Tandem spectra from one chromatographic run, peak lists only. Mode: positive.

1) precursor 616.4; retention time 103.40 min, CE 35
(220.9,310)
(222.1,87)
(234.0,109)
(247.2,62)
(249.1,128)
(274.1,85)
(287.3,137)
(299.1,106)
(308.3,178)
(309.5,245)
(335.3,256)
(352.2,67)
(359.2,69)
(378.3,62)
(387.2,73)
(390.3,65)
(430.2,115)
(445.3,161)
(509.2,108)
(510.2,68)
(514.4,194)
(523.2,299)
(524.4,463)
(557.5,99)
(558.6,160)
(580.5,89)
(597.5,313)
(598.5,999)

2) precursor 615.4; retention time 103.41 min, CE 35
(209.2,61)
(221.1,168)
(237.2,92)
(246.9,47)
(265.3,44)
(287.2,52)
(307.3,200)
(308.4,51)
(313.0,50)
(327.3,50)
(333.4,87)
(353.2,51)
(363.3,72)
(375.3,49)
(387.3,52)
(389.3,83)
(407.5,57)
(411.2,53)
(429.4,53)
(447.4,42)
(505.3,112)
(509.2,77)
(523.3,999)
(541.5,55)
(557.4,78)
(559.4,59)
(579.4,82)
(597.3,837)

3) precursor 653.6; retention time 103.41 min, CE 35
(186.9,131)
(201.0,266)
(205.0,76)
(215.0,117)
(219.1,105)
(230.4,66)
(247.0,83)
(313.4,66)
(327.2,98)
(341.2,172)
(347.3,75)
(353.2,67)
(355.2,242)
(356.3,67)
(369.2,110)
(371.3,184)
(383.3,999)
(389.1,338)
(401.2,276)
(407.1,71)
(565.4,70)
(586.5,184)
(603.2,93)
(604.3,373)
(607.5,94)
(621.2,113)
(634.7,121)
(635.5,700)

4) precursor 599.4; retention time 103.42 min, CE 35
(221.1,361)
(222.1,239)
(224.2,111)
(252.2,141)
(260.7,105)
(274.3,124)
(277.2,108)
(286.2,128)
(300.4,155)
(313.2,140)
(365.6,105)
(366.4,230)
(388.4,242)
(392.3,170)
(403.3,279)
(413.3,138)
(420.9,127)
(432.2,207)
(433.2,168)
(441.3,209)
(444.4,135)
(523.6,106)
(527.3,300)
(534.3,124)
(545.4,273)
(565.6,150)
(582.9,295)
(583.6,999)

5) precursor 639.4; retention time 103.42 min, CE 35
(383.3,21)
(441.3,50)
(475.2,83)
(489.5,56)
(533.4,83)
(547.4,200)
(581.3,999)
(589.4,33)
(620.6,20)
(621.4,76)

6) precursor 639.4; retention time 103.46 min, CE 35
(389.4,30)
(441.3,51)
(475.4,66)
(489.3,75)
(533.4,117)
(547.5,214)
(581.3,999)
(589.3,33)
(621.4,106)

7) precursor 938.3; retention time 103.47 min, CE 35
(281.1,303)
(324.9,519)
(340.9,479)
(356.1,588)
(370.9,311)
(395.2,430)
(411.2,970)
(416.8,631)
(417.7,317)
(419.3,250)
(430.0,992)
(504.4,366)
(614.0,294)
(626.6,357)
(687.3,322)
(705.2,575)
(707.5,999)
(728.3,286)
(729.8,259)
(771.7,309)
(797.6,248)
(815.5,369)
(829.5,488)
(831.5,589)
(857.4,805)
(881.8,269)
(889.0,439)
(920.5,930)

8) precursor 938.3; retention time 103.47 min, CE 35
(266.9,380)
(325.0,316)
(330.2,249)
(340.9,282)
(355.3,600)
(377.4,216)
(390.7,277)
(417.3,790)
(428.9,999)
(431.1,210)
(435.0,184)
(451.1,299)
(463.0,192)
(549.2,190)
(624.6,209)
(625.2,516)
(650.4,287)
(657.6,357)
(681.2,311)
(686.3,508)
(756.8,229)
(833.7,170)
(849.3,187)
(871.2,199)
(887.9,362)
(891.8,226)
(892.7,177)
(920.0,349)

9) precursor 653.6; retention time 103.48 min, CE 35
(201.0,280)
(215.0,470)
(229.1,171)
(233.0,166)
(248.8,233)
(280.9,188)
(327.0,166)
(333.2,232)
(347.2,453)
(351.2,170)
(355.2,263)
(369.2,340)
(371.2,240)
(383.3,793)
(384.3,557)
(385.3,165)
(401.0,360)
(402.1,335)
(573.2,166)
(587.3,473)
(591.2,239)
(597.5,258)
(604.5,208)
(605.4,999)
(609.1,232)
(622.8,234)
(623.5,314)
(636.5,885)

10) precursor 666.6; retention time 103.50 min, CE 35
(253.4,155)
(269.0,194)
(323.1,178)
(332.4,163)
(337.4,192)
(340.9,327)
(375.2,188)
(399.6,155)
(411.4,168)
(415.3,169)
(417.4,337)
(433.3,197)
(439.3,183)
(465.5,191)
(505.3,323)
(558.2,279)
(560.5,321)
(567.3,263)
(570.5,152)
(582.7,376)
(593.2,429)
(604.3,343)
(605.4,175)
(607.7,198)
(618.3,192)
(625.1,277)
(631.2,321)
(649.6,999)

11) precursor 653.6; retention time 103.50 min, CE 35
(201.0,376)
(201.9,303)
(215.0,297)
(270.8,142)
(281.2,327)
(327.3,173)
(333.4,538)
(342.1,146)
(347.4,176)
(354.9,397)
(370.3,131)
(383.3,857)
(384.4,999)
(385.4,158)
(401.2,476)
(402.1,442)
(407.6,229)
(569.5,189)
(573.3,139)
(586.7,280)
(587.6,222)
(597.3,152)
(605.2,757)
(609.4,131)
(619.6,182)
(623.3,558)
(636.4,603)
(637.4,132)

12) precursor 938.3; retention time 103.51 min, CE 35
(266.8,245)
(279.1,298)
(325.1,999)
(340.9,810)
(355.3,560)
(403.4,383)
(417.2,517)
(418.2,542)
(429.0,976)
(431.1,503)
(442.0,543)
(449.6,371)
(539.3,409)
(563.3,249)
(623.4,332)
(659.5,410)
(715.9,284)
(730.4,428)
(777.4,400)
(788.4,391)
(790.8,687)
(801.7,258)
(834.1,283)
(870.7,250)
(872.8,298)
(874.4,521)
(888.2,859)
(919.9,900)

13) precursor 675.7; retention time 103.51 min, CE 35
(221.8,132)
(227.0,117)
(279.4,73)
(305.4,75)
(339.3,73)
(373.1,60)
(387.5,70)
(422.1,78)
(444.5,61)
(451.9,86)
(516.3,67)
(543.3,154)
(571.3,84)
(583.6,78)
(585.7,64)
(587.2,147)
(589.3,83)
(599.7,86)
(608.6,104)
(612.6,70)
(617.5,186)
(626.4,132)
(629.4,81)
(631.5,100)
(633.6,99)
(639.5,305)
(640.6,92)
(657.4,999)

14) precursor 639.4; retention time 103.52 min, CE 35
(369.1,25)
(383.4,28)
(389.3,33)
(406.9,25)
(441.2,75)
(475.3,41)
(489.3,68)
(533.4,183)
(547.3,240)
(571.2,23)
(579.4,38)
(581.3,999)
(582.5,24)
(607.1,30)
(621.4,136)

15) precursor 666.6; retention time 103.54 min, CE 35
(211.9,112)
(223.2,95)
(225.2,126)
(234.9,99)
(243.3,153)
(281.1,137)
(286.9,93)
(311.0,106)
(317.5,110)
(334.5,131)
(342.1,97)
(389.4,117)
(407.2,106)
(412.2,102)
(497.4,107)
(546.6,121)
(549.1,289)
(579.6,106)
(585.9,97)
(600.3,158)
(608.5,95)
(609.4,241)
(610.9,140)
(617.6,308)
(618.5,361)
(623.3,150)
(636.0,270)
(649.4,999)

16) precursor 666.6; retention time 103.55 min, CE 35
(238.8,121)
(281.0,318)
(303.2,152)
(308.4,118)
(310.3,228)
(335.4,155)
(370.7,114)
(389.2,279)
(393.5,127)
(441.1,118)
(491.1,170)
(493.4,111)
(529.4,176)
(547.8,172)
(549.2,125)
(571.0,156)
(587.2,149)
(594.5,189)
(601.0,396)
(601.7,217)
(605.1,337)
(619.3,854)
(622.5,200)
(623.3,123)
(624.9,117)
(637.3,306)
(650.5,999)
(651.6,325)

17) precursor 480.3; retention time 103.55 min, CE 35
(142.5,37)
(169.2,61)
(193.1,69)
(197.1,80)
(200.0,66)
(217.2,163)
(230.4,90)
(239.1,999)
(256.9,45)
(267.2,36)
(270.2,177)
(272.9,74)
(284.5,111)
(298.4,78)
(309.4,70)
(310.3,225)
(328.9,84)
(343.1,54)
(347.8,42)
(351.2,72)
(364.0,32)
(365.9,88)
(406.3,94)
(420.2,35)
(449.1,235)
(461.7,504)
(463.2,90)
(464.3,149)

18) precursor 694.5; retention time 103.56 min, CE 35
(607.4,70)
(627.5,28)
(645.5,34)
(663.3,999)

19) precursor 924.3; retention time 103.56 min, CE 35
(417.1,142)
(425.2,151)
(449.2,126)
(466.6,197)
(495.1,365)
(515.2,178)
(548.3,306)
(581.5,326)
(592.4,211)
(616.5,201)
(633.6,253)
(635.6,136)
(637.5,151)
(659.3,203)
(714.5,238)
(716.5,150)
(735.6,127)
(774.2,160)
(820.7,331)
(835.7,194)
(856.0,408)
(860.5,293)
(874.4,151)
(877.9,134)
(888.0,315)
(891.5,245)
(895.3,211)
(905.9,999)

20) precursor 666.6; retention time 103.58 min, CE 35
(212.8,157)
(310.0,177)
(325.6,181)
(329.1,233)
(351.3,231)
(368.2,264)
(389.2,184)
(420.6,243)
(465.6,187)
(509.4,190)
(533.3,155)
(547.0,228)
(557.5,275)
(578.4,243)
(589.7,197)
(593.4,166)
(604.4,344)
(606.8,213)
(607.7,202)
(609.6,366)
(618.4,923)
(621.7,212)
(631.4,696)
(634.9,342)
(636.2,156)
(644.1,214)
(649.5,999)
(650.6,220)

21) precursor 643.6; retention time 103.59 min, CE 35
(250.9,23)
(289.1,22)
(308.4,58)
(309.3,41)
(333.4,28)
(334.3,27)
(335.4,999)
(336.3,375)
(356.1,40)
(369.4,32)
(372.1,75)
(389.5,34)
(405.4,26)
(445.2,28)
(448.1,32)
(471.6,27)
(534.5,30)
(576.5,53)
(580.2,21)
(581.9,29)
(585.6,81)
(593.7,32)
(609.6,41)
(625.7,32)
(643.7,50)

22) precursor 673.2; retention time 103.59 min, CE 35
(198.8,168)
(265.3,185)
(267.1,267)
(315.3,217)
(365.4,265)
(372.2,172)
(399.2,167)
(425.5,174)
(459.3,999)
(465.2,262)
(472.9,173)
(479.3,249)
(529.0,223)
(563.1,251)
(583.2,152)
(587.2,243)
(599.2,182)
(605.0,575)
(615.4,426)
(622.7,384)
(623.5,248)
(627.5,533)
(630.0,160)
(636.8,436)
(637.5,208)
(654.4,594)
(655.5,855)
(656.5,150)

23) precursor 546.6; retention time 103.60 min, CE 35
(294.3,70)
(296.3,999)
(297.5,151)
(479.3,34)
(481.1,25)
(515.0,28)
(528.3,59)
(546.6,134)

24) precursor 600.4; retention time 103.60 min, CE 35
(208.1,90)
(213.1,93)
(220.9,92)
(222.2,141)
(263.3,125)
(270.8,104)
(296.1,105)
(309.2,94)
(354.2,408)
(379.4,87)
(456.2,95)
(470.3,92)
(495.3,104)
(510.4,223)
(516.4,85)
(517.4,99)
(521.2,200)
(522.3,344)
(534.9,139)
(543.5,123)
(548.4,129)
(553.4,108)
(560.5,102)
(567.0,107)
(569.9,103)
(571.1,191)
(584.4,999)
(587.4,125)

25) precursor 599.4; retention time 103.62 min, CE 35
(207.1,59)
(209.1,54)
(221.1,350)
(223.2,69)
(233.1,52)
(235.0,42)
(247.2,50)
(281.1,58)
(287.2,64)
(299.3,75)
(364.3,45)
(365.3,68)
(373.4,50)
(375.3,46)
(377.2,95)
(387.4,54)
(391.2,148)
(401.3,44)
(415.4,58)
(419.4,82)
(431.3,91)
(441.4,91)
(493.5,60)
(507.3,999)
(543.4,65)
(549.2,43)
(563.4,121)
(581.3,636)

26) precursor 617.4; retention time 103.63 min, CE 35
(207.2,59)
(221.1,232)
(222.2,61)
(251.1,60)
(271.1,50)
(286.3,93)
(287.2,42)
(293.1,53)
(299.3,107)
(307.2,55)
(309.3,436)
(310.6,89)
(313.3,69)
(327.3,47)
(335.3,250)
(336.4,143)
(391.4,63)
(431.3,96)
(453.4,47)
(525.5,137)
(537.6,41)
(559.4,170)
(581.5,149)
(585.7,51)
(589.6,60)
(598.2,54)
(599.4,999)
(600.3,45)

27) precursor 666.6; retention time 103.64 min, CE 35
(266.7,87)
(325.3,125)
(409.7,93)
(415.4,88)
(477.1,90)
(545.4,123)
(551.2,82)
(559.4,80)
(575.4,81)
(581.4,138)
(589.6,98)
(599.8,289)
(602.8,194)
(603.6,123)
(604.6,178)
(606.4,172)
(607.4,92)
(608.3,158)
(610.1,92)
(616.4,133)
(617.6,999)
(621.5,275)
(624.3,101)
(634.8,279)
(635.5,277)
(648.1,109)
(648.8,309)
(649.5,170)

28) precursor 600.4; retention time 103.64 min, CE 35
(182.2,112)
(190.1,140)
(223.2,251)
(231.3,118)
(238.2,158)
(251.2,134)
(274.1,142)
(280.2,125)
(287.5,132)
(293.4,105)
(299.2,104)
(302.5,151)
(313.4,136)
(353.4,323)
(354.4,331)
(363.3,133)
(402.4,134)
(427.4,107)
(509.3,290)
(510.5,526)
(521.6,171)
(522.5,188)
(535.2,109)
(537.3,120)
(553.2,295)
(558.4,141)
(583.5,122)
(584.4,999)

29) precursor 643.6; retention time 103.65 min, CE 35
(306.1,37)
(308.4,48)
(333.4,46)
(335.3,999)
(336.4,285)
(337.3,43)
(371.0,21)
(372.0,31)
(413.1,25)
(513.2,23)
(576.2,30)
(583.5,41)
(585.6,27)
(597.7,34)
(612.2,28)
(625.4,84)

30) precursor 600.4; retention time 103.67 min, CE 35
(197.1,80)
(207.1,77)
(209.1,92)
(221.0,433)
(222.1,91)
(223.1,95)
(233.2,78)
(235.2,75)
(237.1,172)
(247.1,101)
(281.3,77)
(287.2,82)
(299.1,168)
(352.2,380)
(365.3,150)
(377.3,140)
(378.3,89)
(391.3,119)
(392.3,102)
(419.4,90)
(441.3,117)
(507.3,999)
(508.3,746)
(519.9,72)
(520.5,186)
(563.4,141)
(581.4,844)
(582.4,851)

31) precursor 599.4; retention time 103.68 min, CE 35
(181.0,34)
(190.8,35)
(203.1,34)
(207.1,46)
(209.1,49)
(221.1,278)
(223.1,47)
(233.1,40)
(247.2,31)
(251.1,36)
(281.2,60)
(287.2,33)
(299.3,83)
(364.3,33)
(365.3,70)
(373.3,39)
(377.3,74)
(387.3,55)
(391.3,75)
(419.3,89)
(423.3,33)
(441.3,60)
(489.4,44)
(493.4,39)
(507.3,999)
(543.3,48)
(563.5,73)
(581.4,521)

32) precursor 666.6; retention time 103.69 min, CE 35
(309.3,224)
(374.7,131)
(381.3,163)
(382.3,119)
(388.6,117)
(405.1,170)
(423.1,139)
(462.3,127)
(504.3,144)
(535.6,247)
(553.4,157)
(578.2,101)
(581.4,345)
(585.5,140)
(589.4,119)
(599.6,288)
(603.8,114)
(607.3,157)
(610.3,275)
(616.4,277)
(617.4,999)
(621.2,126)
(633.3,245)
(634.9,210)
(635.6,380)
(648.2,966)
(649.1,165)
(650.1,102)

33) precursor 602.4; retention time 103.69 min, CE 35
(183.0,113)
(204.3,135)
(209.3,152)
(221.1,157)
(222.1,161)
(239.1,120)
(247.9,113)
(295.4,228)
(325.3,101)
(326.4,100)
(329.5,140)
(352.1,199)
(353.3,580)
(354.2,205)
(361.9,106)
(393.3,156)
(489.3,152)
(509.3,490)
(510.4,294)
(516.8,122)
(521.8,405)
(522.6,263)
(535.2,186)
(539.6,102)
(553.1,213)
(566.7,116)
(584.4,999)
(585.4,197)

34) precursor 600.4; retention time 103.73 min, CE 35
(207.2,80)
(209.1,93)
(221.1,414)
(222.0,84)
(233.2,89)
(237.1,133)
(247.1,80)
(287.3,87)
(299.2,118)
(311.2,66)
(352.3,318)
(359.2,71)
(365.3,105)
(377.3,129)
(378.2,86)
(391.3,149)
(392.4,78)
(401.3,72)
(419.4,126)
(431.3,90)
(441.4,77)
(493.4,72)
(507.3,999)
(508.4,723)
(520.3,234)
(563.4,142)
(581.4,775)
(582.4,693)

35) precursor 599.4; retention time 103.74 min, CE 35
(207.1,51)
(209.2,68)
(221.0,347)
(223.2,49)
(233.1,63)
(235.1,46)
(247.2,40)
(281.2,41)
(287.2,54)
(299.1,77)
(359.3,55)
(364.1,49)
(365.3,58)
(377.3,100)
(387.3,55)
(391.2,139)
(413.3,40)
(415.4,46)
(419.4,97)
(441.3,91)
(489.5,54)
(493.4,43)
(507.3,999)
(541.4,40)
(543.4,43)
(563.5,95)
(580.8,45)
(581.5,545)

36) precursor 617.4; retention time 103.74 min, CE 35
(209.1,38)
(211.1,51)
(221.1,188)
(233.1,58)
(235.1,66)
(248.3,61)
(251.3,43)
(255.3,40)
(282.4,46)
(286.2,85)
(287.3,78)
(308.3,46)
(309.4,251)
(335.5,262)
(336.7,54)
(365.4,61)
(379.1,56)
(391.2,122)
(395.4,46)
(431.3,39)
(474.5,41)
(507.2,43)
(524.4,39)
(525.4,150)
(559.6,58)
(581.4,117)
(589.4,99)
(599.4,999)

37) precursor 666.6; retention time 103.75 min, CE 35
(239.7,82)
(278.1,95)
(293.0,98)
(295.2,90)
(329.1,114)
(520.6,94)
(547.4,147)
(557.4,96)
(563.4,101)
(575.4,85)
(585.5,200)
(599.3,234)
(600.5,159)
(603.2,136)
(605.5,153)
(607.7,91)
(609.5,96)
(610.2,118)
(613.3,141)
(616.3,168)
(617.4,999)
(620.4,150)
(631.5,140)
(632.5,114)
(634.5,412)
(635.4,465)
(648.4,233)
(649.5,261)

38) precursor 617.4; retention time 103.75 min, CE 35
(205.1,87)
(221.2,150)
(226.1,90)
(248.3,123)
(270.3,95)
(277.0,83)
(286.5,115)
(309.4,282)
(327.2,209)
(335.4,204)
(336.4,116)
(337.5,242)
(361.3,72)
(366.3,74)
(392.1,120)
(441.8,72)
(443.5,90)
(458.6,78)
(470.9,73)
(526.6,83)
(550.9,79)
(559.2,257)
(569.2,235)
(582.5,229)
(590.0,131)
(590.9,80)
(600.3,999)
(601.2,153)

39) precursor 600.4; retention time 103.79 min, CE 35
(209.1,145)
(221.0,602)
(222.1,148)
(237.2,178)
(247.1,116)
(273.2,102)
(299.2,141)
(313.2,114)
(325.2,110)
(352.2,509)
(359.3,122)
(365.2,218)
(377.3,241)
(378.3,127)
(387.1,131)
(391.1,324)
(392.3,143)
(418.6,133)
(419.5,193)
(431.3,188)
(441.3,112)
(507.3,941)
(508.3,728)
(520.3,510)
(544.3,107)
(563.5,129)
(581.4,999)
(582.4,931)

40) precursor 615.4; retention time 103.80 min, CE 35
(181.0,64)
(207.1,60)
(221.1,116)
(233.3,66)
(236.9,79)
(247.3,83)
(261.1,110)
(267.0,58)
(286.2,60)
(305.3,59)
(307.5,418)
(308.4,79)
(333.4,236)
(334.5,70)
(349.4,61)
(363.3,74)
(377.3,82)
(387.3,58)
(389.2,85)
(429.4,176)
(441.1,81)
(509.2,53)
(523.4,614)
(539.3,56)
(557.5,155)
(561.1,94)
(597.3,999)
(598.2,57)

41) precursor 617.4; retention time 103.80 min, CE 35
(203.1,164)
(223.2,91)
(286.3,171)
(300.1,116)
(309.4,372)
(310.3,287)
(327.4,140)
(335.4,272)
(336.2,103)
(337.4,110)
(345.1,94)
(368.3,113)
(383.2,113)
(467.3,84)
(527.1,200)
(536.7,87)
(551.2,96)
(558.3,112)
(559.3,365)
(560.4,137)
(569.1,222)
(582.5,159)
(583.3,183)
(584.3,128)
(590.2,110)
(591.4,145)
(599.9,289)
(600.6,999)

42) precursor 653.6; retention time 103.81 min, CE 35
(191.0,168)
(201.0,106)
(214.9,123)
(219.0,160)
(228.9,107)
(255.7,92)
(313.2,105)
(318.3,90)
(333.3,183)
(341.1,105)
(345.1,123)
(351.0,109)
(355.3,189)
(368.9,101)
(383.2,999)
(389.3,267)
(401.2,109)
(447.1,82)
(471.5,89)
(493.6,79)
(574.4,94)
(579.3,133)
(586.5,212)
(603.4,119)
(604.3,342)
(622.3,135)
(635.0,494)
(635.7,449)

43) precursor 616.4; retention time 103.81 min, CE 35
(207.1,126)
(221.1,176)
(287.2,144)
(307.3,242)
(308.3,198)
(309.4,659)
(310.4,79)
(333.4,88)
(334.7,146)
(335.3,458)
(353.4,119)
(390.4,94)
(430.3,189)
(506.1,116)
(514.5,132)
(516.6,121)
(519.3,116)
(523.5,116)
(524.5,216)
(536.2,114)
(549.1,123)
(558.4,83)
(559.6,80)
(567.3,92)
(580.5,99)
(597.5,104)
(598.3,999)
(599.3,149)

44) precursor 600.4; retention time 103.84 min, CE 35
(189.9,94)
(209.0,98)
(220.9,158)
(222.2,174)
(238.1,145)
(263.4,89)
(287.3,106)
(299.2,90)
(300.2,202)
(311.2,91)
(352.2,395)
(353.3,411)
(378.1,103)
(379.2,106)
(388.1,144)
(392.3,279)
(402.3,127)
(432.4,116)
(503.2,96)
(508.3,221)
(509.4,506)
(520.7,300)
(521.4,517)
(552.7,90)
(565.2,120)
(583.4,999)
(584.2,109)
(586.4,118)

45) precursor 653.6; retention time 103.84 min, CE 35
(200.9,207)
(204.9,67)
(214.9,80)
(217.1,80)
(218.9,138)
(229.2,58)
(271.0,77)
(327.2,103)
(341.2,76)
(351.4,68)
(355.2,206)
(369.1,62)
(371.3,65)
(383.3,999)
(384.6,78)
(389.2,123)
(401.3,319)
(433.3,56)
(449.7,58)
(575.2,113)
(586.0,110)
(590.5,80)
(595.3,66)
(604.1,346)
(619.1,58)
(621.4,82)
(622.4,87)
(635.5,692)

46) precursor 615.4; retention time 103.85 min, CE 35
(181.0,54)
(195.1,47)
(209.2,65)
(221.1,99)
(235.0,55)
(237.1,49)
(247.2,43)
(285.1,50)
(286.3,82)
(288.9,45)
(299.1,75)
(307.4,358)
(308.4,104)
(309.3,46)
(313.2,47)
(333.4,213)
(387.4,67)
(389.4,71)
(406.9,95)
(412.2,45)
(415.1,64)
(429.4,45)
(479.3,54)
(484.2,49)
(489.4,44)
(523.4,409)
(579.4,90)
(597.4,999)

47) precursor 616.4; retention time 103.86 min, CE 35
(221.3,358)
(237.1,108)
(251.0,84)
(300.3,137)
(307.3,210)
(308.4,260)
(309.3,744)
(313.3,114)
(323.4,84)
(327.3,147)
(334.5,153)
(335.4,580)
(351.2,135)
(377.2,92)
(408.2,81)
(453.5,139)
(488.3,77)
(514.2,119)
(515.4,140)
(523.3,224)
(524.3,507)
(548.9,107)
(559.4,83)
(567.0,216)
(584.9,239)
(589.5,97)
(597.8,374)
(598.5,999)

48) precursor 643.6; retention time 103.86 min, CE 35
(308.3,36)
(310.0,40)
(333.5,29)
(335.4,999)
(336.5,241)
(337.5,34)
(339.3,24)
(386.5,25)
(459.6,35)
(462.6,23)
(500.3,30)
(540.6,23)
(555.5,44)
(567.1,32)
(576.5,33)
(585.7,27)
(593.4,31)
(594.3,69)
(612.3,35)
(625.5,57)
(626.5,41)

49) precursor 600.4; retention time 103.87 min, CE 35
(182.0,138)
(221.1,317)
(222.1,222)
(236.9,245)
(287.1,256)
(295.2,139)
(312.2,168)
(313.5,165)
(352.3,387)
(353.3,687)
(362.2,161)
(389.3,141)
(420.3,221)
(421.2,182)
(464.4,177)
(495.0,154)
(501.3,149)
(502.3,140)
(508.3,543)
(509.5,587)
(520.5,209)
(521.4,892)
(543.3,214)
(565.4,192)
(582.7,274)
(583.5,999)
(584.4,181)
(586.4,135)

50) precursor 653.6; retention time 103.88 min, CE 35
(186.9,92)
(191.0,100)
(201.0,244)
(205.0,68)
(215.0,74)
(232.8,124)
(280.8,80)
(319.2,62)
(333.2,186)
(335.3,56)
(341.3,75)
(355.3,78)
(369.2,98)
(382.0,63)
(383.3,999)
(389.2,113)
(401.2,269)
(406.9,57)
(548.6,83)
(585.4,66)
(593.4,56)
(603.4,109)
(604.4,258)
(621.1,90)
(622.1,149)
(634.8,145)
(635.5,260)
(636.2,71)

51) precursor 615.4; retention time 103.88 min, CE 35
(201.1,80)
(209.1,88)
(221.1,149)
(237.1,87)
(286.1,93)
(287.1,104)
(289.4,125)
(295.3,86)
(307.3,762)
(308.5,127)
(312.4,85)
(313.3,114)
(323.2,101)
(333.4,468)
(347.2,82)
(381.1,89)
(406.9,82)
(429.3,138)
(441.3,161)
(506.5,99)
(509.2,107)
(523.4,635)
(555.2,102)
(557.5,186)
(566.2,185)
(579.3,120)
(596.6,86)
(597.3,999)

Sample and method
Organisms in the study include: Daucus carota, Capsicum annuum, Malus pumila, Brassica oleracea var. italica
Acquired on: LTQ-FT (Thermo Fisher Scientific)
Sample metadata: organism: Cucurbita maxima; tissue: fruit; isolate: KDRI2022_SE62_KP014
Study: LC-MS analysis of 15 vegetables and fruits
